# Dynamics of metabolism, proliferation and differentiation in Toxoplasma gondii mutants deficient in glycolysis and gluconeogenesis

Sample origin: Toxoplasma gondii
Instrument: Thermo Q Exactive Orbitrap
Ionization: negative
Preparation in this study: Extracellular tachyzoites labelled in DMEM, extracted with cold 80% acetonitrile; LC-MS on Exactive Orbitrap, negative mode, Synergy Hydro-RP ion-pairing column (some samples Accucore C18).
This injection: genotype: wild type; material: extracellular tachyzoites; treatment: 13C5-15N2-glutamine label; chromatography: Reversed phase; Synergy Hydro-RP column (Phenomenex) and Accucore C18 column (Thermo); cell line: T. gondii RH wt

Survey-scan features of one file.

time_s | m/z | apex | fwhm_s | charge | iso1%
983 | 266.834 | 2.4e5 | 6 | - | -
983 | 257.131 | 4.7e4 | 2 | - | -
983 | 447.144 | 4.7e4 | 6 | - | -
983 | 241.144 | 3.7e4 | 2 | - | -
983 | 201.076 | 3.8e4 | 16 | - | -
983 | 659.551 | 3.6e4 | 7 | - | -
984 | 491.386 | 4.9e4 | 7 | - | -
984 | 158.081 | 3.5e4 | 2 | - | -
984 | 173.978 | 4.0e4 | 6 | - | -
984 | 465.319 | 2.0e5 | 32 | - | -
984 | 355.286 | 3.6e4 | 4 | - | -
984 | 144.044 | 3.5e4 | 5 | - | -
985 | 328.981 | 3.6e4 | 3 | - | -
985 | 371.124 | 5.5e4 | 13 | - | -
985 | 183.011 | 4.3e4 | 11 | - | -
985 | 292.164 | 4.2e4 | 7 | - | -
985 | 258.819 | 3.5e4 | 6 | - | -
986 | 455.294 | 4.5e4 | 8 | - | -
986 | 339.216 | 4.4e4 | 1 | - | -
986 | 446.260 | 3.6e4 | 2 | - | -
986 | 379.156 | 1.9e5 | 28 | - | -
986 | 291.160 | 1.8e5 | 16 | - | -
986 | 479.168 | 3.8e4 | 4 | - | -
986 | 474.286 | 3.4e4 | 5 | - | -
987 | 699.498 | 6.0e4 | 11 | 1 | 41
987 | 532.303 | 5.1e4 | 13 | - | -
987 | 141.018 | 4.0e4 | 6 | - | -
987 | 221.908 | 3.5e4 | 5 | - | -
987 | 307.205 | 3.4e4 | 4 | - | -
987 | 224.937 | 3.4e4 | 7 | - | -
987 | 355.322 | 8.8e4 | 14 | - | -
987 | 317.841 | 3.9e4 | 3 | - | -
987 | 318.738 | 3.6e4 | 5 | - | -
987 | 225.113 | 4.6e4 | 15 | - | -
987 | 495.318 | 3.5e4 | 1 | - | -
987 | 616.327 | 5.6e4 | 9 | - | -
987 | 186.084 | 4.6e4 | 7 | - | -
987 | 140.034 | 3.9e4 | 1 | - | -
988 | 523.289 | 2.0e5 | 23 | - | -
988 | 369.128 | 1.3e5 | 27 | - | -
988 | 520.283 | 4.4e4 | 6 | - | -
988 | 134.048 | 4.2e4 | 3 | - | -
989 | 229.181 | 7.7e4 | 9 | - | -
989 | 635.321 | 5.8e4 | 4 | - | -
989 | 495.318 | 4.2e4 | 10 | - | -
989 | 145.923 | 3.5e4 | 4 | - | -
989 | 130.086 | 4.5e4 | 3 | - | -
989 | 479.168 | 4.2e4 | 4 | - | -
989 | 193.035 | 3.5e4 | 1 | - | -
990 | 624.324 | 6.3e4 | 5 | - | -
990 | 782.489 | 3.7e4 | 5 | - | -
990 | 215.165 | 3.4e4 | 7 | - | -
990 | 394.976 | 4.0e4 | 5 | - | -
990 | 139.006 | 2.2e5 | 17 | - | -
991 | 456.237 | 7.5e4 | 33 | - | -
991 | 418.167 | 7.4e4 | 21 | - | -
991 | 544.267 | 4.6e4 | 5 | - | -
991 | 327.254 | 4.6e4 | 6 | - | -
991 | 617.370 | 3.4e4 | 6 | - | -
991 | 248.856 | 3.4e4 | 10 | - | -
991 | 659.551 | 3.4e4 | 5 | - | -
992 | 353.201 | 2.2e5 | 12 | - | -
992 | 267.197 | 7.0e4 | 6 | - | -
992 | 298.247 | 6.0e4 | 14 | - | -
992 | 722.508 | 4.4e4 | 16 | - | -
992 | 538.250 | 3.8e4 | 6 | - | -
992 | 215.092 | 3.6e4 | 3 | - | -
992 | 944.942 | 3.5e4 | 2 | - | -
992 | 585.293 | 4.3e4 | 7 | - | -
992 | 179.071 | 3.9e4 | 4 | - | -
992 | 814.562 | 3.5e4 | 9 | - | -
993 | 683.276 | 4.9e4 | 3 | - | -
993 | 280.983 | 3.7e4 | 2 | - | -
993 | 953.539 | 3.7e4 | 3 | - | -
993 | 297.244 | 2.7e5 | 17 | - | -
993 | 252.852 | 4.2e4 | 8 | - | -
993 | 354.204 | 4.1e4 | 10 | - | -
993 | 838.547 | 4.0e4 | 3 | - | -
993 | 480.299 | 5.5e4 | 9 | - | -
993 | 215.009 | 4.4e4 | 8 | - | -
993 | 333.220 | 3.7e4 | 11 | - | -
994 | 383.328 | 7.4e4 | 5 | - | -
994 | 132.922 | 4.3e4 | 7 | - | -
994 | 351.158 | 3.9e4 | 4 | - | -
995 | 153.018 | 3.9e4 | 4 | - | -
996 | 623.321 | 1.4e5 | 32 | - | -
996 | 110.035 | 3.6e4 | 3 | - | -
996 | 134.048 | 5.1e4 | 5 | - | -
996 | 446.209 | 3.5e4 | 1 | - | -
996 | 413.339 | 4.7e4 | 5 | - | -
996 | 139.075 | 3.5e4 | 3 | - | -
997 | 134.894 | 2.7e5 | 10 | - | -
997 | 166.050 | 3.8e4 | 12 | - | -
997 | 564.344 | 3.8e4 | 5 | - | -
997 | 244.985 | 4.4e4 | 7 | - | -
997 | 491.151 | 3.9e4 | 1 | - | -
998 | 692.621 | 6.8e4 | 14 | 1 | 47
998 | 313.239 | 8.2e4 | 10 | - | -
998 | 297.207 | 3.8e4 | 2 | - | -
999 | 489.154 | 4.0e4 | 4 | - | -
999 | 257.212 | 4.8e4 | 6 | - | -
999 | 244.200 | 4.5e4 | 3 | - | -
999 | 469.139 | 5.2e4 | 19 | - | -
999 | 215.009 | 4.4e4 | 3 | - | -
999 | 321.244 | 3.9e4 | 5 | - | -
1000 | 194.838 | 4.1e4 | 1 | - | -
1000 | 600.325 | 3.8e4 | 2 | - | -
1000 | 197.081 | 3.8e4 | 9 | - | -
1000 | 150.886 | 3.7e4 | 14 | - | -
1000 | 170.870 | 3.6e4 | 3 | - | -
1000 | 243.196 | 2.2e5 | 5 | - | -
1000 | 173.045 | 9.0e4 | 25 | - | -
1000 | 943.509 | 5.0e4 | 6 | - | -
1000 | 383.354 | 4.7e4 | 5 | - | -
1000 | 702.562 | 3.7e4 | 13 | - | -
1001 | 421.227 | 6.6e4 | 9 | - | -
1001 | 153.868 | 5.9e4 | 7 | - | -
1001 | 519.332 | 4.8e4 | 10 | - | -
1001 | 182.988 | 4.5e4 | 19 | - | -
1001 | 407.282 | 4.4e4 | 11 | - | -
1001 | 181.071 | 3.5e4 | 2 | - | -
1001 | 894.945 | 2.3e5 | 36 | - | -
1001 | 277.184 | 7.8e4 | 41 | - | -
1001 | 889.574 | 5.1e4 | 7 | - | -
1001 | 303.233 | 1.3e5 | 8 | - | -
1001 | 295.095 | 4.4e4 | 9 | - | -
1001 | 953.539 | 3.5e4 | 7 | - | -
1001 | 372.125 | 1.1e5 | 9 | - | -
1001 | 283.192 | 5.2e4 | 2 | - | -
1001 | 306.919 | 4.2e4 | 6 | - | -
1001 | 288.102 | 4.1e4 | 11 | - | -
1001 | 701.513 | 3.5e4 | 3 | - | -
1001 | 912.571 | 3.5e4 | 5 | - | -
1002 | 132.922 | 5.6e4 | 4 | - | -
1002 | 202.908 | 3.6e4 | 3 | - | -
1002 | 139.006 | 3.0e5 | 11 | - | -
1002 | 469.282 | 1.1e5 | 47 | - | -
1002 | 346.101 | 9.7e4 | 8 | - | -
1002 | 895.949 | 5.4e4 | 19 | - | -
1002 | 913.581 | 4.8e4 | 18 | - | -
1002 | 147.029 | 3.7e4 | 8 | - | -
1002 | 277.145 | 1.2e5 | 7 | - | -
1002 | 227.201 | 6.2e4 | 9 | - | -
1002 | 674.951 | 4.5e4 | 11 | - | -
1002 | 179.055 | 4.1e4 | 12 | - | -
1002 | 369.107 | 3.9e4 | 5 | - | -
1002 | 592.283 | 3.8e4 | 4 | - | -
1002 | 327.127 | 1.7e5 | 10 | - | -
1002 | 782.490 | 4.3e4 | 11 | - | -
1002 | 304.237 | 3.5e4 | 4 | - | -
1003 | 397.227 | 1.3e5 | 10 | - | -
1003 | 671.467 | 4.0e4 | 3 | - | -
1003 | 158.975 | 3.6e4 | 5 | - | -
1003 | 110.035 | 4.1e4 | 9 | - | -
1003 | 416.339 | 3.8e4 | 3 | - | -
1003 | 780.491 | 6.2e4 | 11 | - | -
1003 | 826.562 | 4.0e4 | 9 | - | -
1004 | 328.136 | 4.5e4 | 3 | - | -
1004 | 180.989 | 4.3e4 | 2 | - | -
1004 | 355.959 | 3.4e4 | 6 | - | -
1005 | 532.302 | 3.6e4 | 5 | - | -
1005 | 179.879 | 4.5e4 | 18 | - | -
1005 | 641.322 | 3.9e4 | 5 | - | -
1005 | 859.690 | 3.8e4 | 5 | - | -
1005 | 676.967 | 5.9e4 | 7 | - | -
1005 | 317.841 | 4.0e4 | 5 | - | -
1005 | 259.772 | 3.5e4 | 4 | - | -
1005 | 146.965 | 3.4e4 | 3 | - | -
1005 | 446.259 | 5.1e4 | 6 | - | -
1005 | 141.018 | 4.2e4 | 4 | - | -
1005 | 351.158 | 3.6e4 | 4 | - | -
1006 | 337.142 | 4.2e4 | 2 | - | -
1006 | 132.922 | 6.2e4 | 3 | - | -
1006 | 526.333 | 3.8e4 | 3 | - | -
1006 | 255.233 | 3.6e4 | 2 | - | -
1006 | 137.046 | 5.1e4 | 13 | - | -
1006 | 513.154 | 4.6e4 | 5 | - | -
1006 | 134.048 | 4.1e4 | 9 | - | -
1006 | 133.013 | 3.4e4 | 5 | - | -
1006 | 353.143 | 6.2e4 | 8 | - | -
1007 | 709.403 | 1.0e5 | 6 | 1 | 56
1007 | 163.039 | 4.7e4 | 5 | - | -
1007 | 151.025 | 3.9e4 | 4 | - | -
1007 | 144.991 | 3.5e4 | 8 | - | -
1007 | 390.315 | 9.4e4 | 15 | - | -
1007 | 851.565 | 4.9e4 | 11 | - | -
1007 | 943.510 | 3.9e4 | 2 | - | -
1007 | 328.981 | 3.8e4 | 20 | - | -
1007 | 121.943 | 3.6e4 | 6 | - | -
1007 | 398.141 | 5.5e4 | 9 | - | -
1007 | 423.261 | 5.1e4 | 8 | - | -
1007 | 193.086 | 3.5e4 | 6 | - | -
1007 | 211.134 | 3.9e4 | 4 | - | -
1007 | 699.373 | 3.7e4 | 5 | - | -
1007 | 202.908 | 3.7e4 | 6 | - | -
1007 | 763.542 | 3.4e4 | 2 | - | -
1007 | 152.883 | 3.4e4 | 18 | - | -
1008 | 139.006 | 3.2e5 | 18 | - | -
1008 | 153.018 | 4.2e4 | 8 | - | -
1008 | 230.986 | 4.1e4 | 2 | - | -
